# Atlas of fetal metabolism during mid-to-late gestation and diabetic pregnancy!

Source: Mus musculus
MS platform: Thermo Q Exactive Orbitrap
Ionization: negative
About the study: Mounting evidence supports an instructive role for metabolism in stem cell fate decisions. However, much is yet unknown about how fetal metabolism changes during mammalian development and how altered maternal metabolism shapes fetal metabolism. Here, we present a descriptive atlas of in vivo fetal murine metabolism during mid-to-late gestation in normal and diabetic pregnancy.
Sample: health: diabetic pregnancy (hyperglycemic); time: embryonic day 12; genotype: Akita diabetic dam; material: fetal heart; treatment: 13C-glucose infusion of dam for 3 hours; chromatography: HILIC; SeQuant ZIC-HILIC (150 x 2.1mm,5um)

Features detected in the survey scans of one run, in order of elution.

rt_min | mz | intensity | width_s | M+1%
4.21 | 197.0040 | 3.1e4 | 19 | -
4.21 | 115.0190 | 3.1e4 | 29 | -
4.21 | 225.0962 | 2.9e4 | 19 | -
4.21 | 166.0763 | 2.7e4 | 63 | -
4.21 | 571.1556 | 2.6e4 | 41 | -
4.21 | 149.0589 | 2.1e4 | 83 | -
4.21 | 222.0756 | 2.1e4 | 25 | -
4.21 | 421.1661 | 2.1e4 | 89 | -
4.21 | 113.0249 | 2.0e4 | 22 | -
4.26 | 157.0113 | 9.8e4 | 26 | -
4.26 | 226.0818 | 9.0e4 | 39 | -
4.26 | 92.0092 | 7.8e4 | 32 | -
4.26 | 78.9938 | 5.6e4 | 29 | -
4.26 | 106.9418 | 4.7e4 | 19 | -
4.26 | 390.1134 | 4.4e4 | 22 | -
4.26 | 219.0759 | 4.3e4 | 26 | -
4.26 | 481.1911 | 4.0e4 | 29 | -
4.26 | 148.0597 | 3.9e4 | 32 | -
4.26 | 149.0541 | 3.8e4 | 26 | -
4.26 | 154.0240 | 3.0e4 | 51 | -
4.26 | 387.1195 | 2.6e4 | 19 | -
4.26 | 281.0342 | 2.5e4 | 22 | -
4.26 | 192.0646 | 2.0e4 | 22 | -
4.26 | 217.0335 | 1.9e4 | 20 | -
4.26 | 203.0545 | 1.7e4 | 16 | -
4.31 | 89.0346 | 2.0e5 | 23 | 12
4.31 | 339.0484 | 2.0e5 | 16 | -
4.31 | 89.0292 | 1.9e5 | 35 | -
4.31 | 92.0239 | 1.7e5 | 32 | -
4.31 | 181.0159 | 9.9e4 | 19 | -
4.31 | 165.0751 | 8.5e4 | 16 | -
4.31 | 413.1655 | 7.3e4 | 32 | -
4.31 | 172.9563 | 5.1e4 | 92 | -
4.31 | 92.0451 | 5.0e4 | 20 | -
4.31 | 323.0632 | 4.8e4 | 19 | -
4.31 | 346.1172 | 4.5e4 | 23 | -
4.31 | 166.0601 | 4.1e4 | 45 | -
4.31 | 441.0889 | 3.8e4 | 13 | -
4.31 | 324.0732 | 3.7e4 | 16 | -
4.31 | 122.0706 | 3.3e4 | 26 | -
